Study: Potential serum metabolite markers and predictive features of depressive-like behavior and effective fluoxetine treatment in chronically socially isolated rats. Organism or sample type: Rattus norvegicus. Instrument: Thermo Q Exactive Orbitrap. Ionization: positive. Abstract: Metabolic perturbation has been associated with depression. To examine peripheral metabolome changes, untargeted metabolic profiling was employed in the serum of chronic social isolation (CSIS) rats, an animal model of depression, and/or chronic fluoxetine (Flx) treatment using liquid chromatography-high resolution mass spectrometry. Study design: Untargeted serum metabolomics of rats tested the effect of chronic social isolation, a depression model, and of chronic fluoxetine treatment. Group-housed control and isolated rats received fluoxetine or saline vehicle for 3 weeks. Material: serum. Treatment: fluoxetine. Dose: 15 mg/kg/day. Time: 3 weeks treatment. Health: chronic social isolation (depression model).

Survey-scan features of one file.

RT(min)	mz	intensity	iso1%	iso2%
18.24	238.1114	8.3e4	-	-
18.24	143.0812	3.6e4	-	-
18.24	92.1101	2.1e4	-	-
18.24	205.0412	1.9e4	-	-
18.30	141.1132	3.3e5	-	-
18.30	82.0480	2.2e5	-	-
18.30	117.1020	4.0e4	-	-
18.30	192.1015	2.5e4	-	-
18.30	188.1279	2.3e4	-	-
18.30	89.0594	2.0e4	-	-
18.30	111.0439	2.0e4	-	-
18.30	186.1121	1.9e4	-	-
18.30	238.0794	1.9e4	-	-
18.40	325.1596	2.7e4	-	-
18.40	132.9869	2.3e4	-	-
18.46	206.1516	8.3e5	21	-
18.46	114.0661	5.6e5	-	-
18.46	130.1588	5.2e5	-	-
18.46	135.0026	1.4e5	-	-
18.46	112.1118	1.1e5	-	-
18.46	202.1911	7.1e4	-	-
18.46	164.9203	4.1e4	-	-
18.46	156.1380	4.0e4	-	-
18.46	83.0803	3.9e4	-	-
18.46	216.9223	3.8e4	-	-
18.46	155.0812	3.1e4	-	-
18.46	238.0823	2.9e4	-	-
18.46	368.4242	1.8e4	-	-
18.51	105.0423	8.8e5	-	-
18.57	161.1282	6.1e4	-	-
18.57	100.0791	2.8e4	-	-
18.62	144.9819	6.1e5	-	-
18.62	104.0704	3.1e5	-	-
18.62	107.9666	5.0e4	-	-
18.62	180.0652	4.5e4	-	-
18.62	270.9769	3.3e4	-	-
18.62	127.0499	2.6e4	-	-
18.62	167.0893	2.0e4	-	-
18.68	156.1493	1.9e5	-	-
18.73	130.1337	3.0e5	-	-
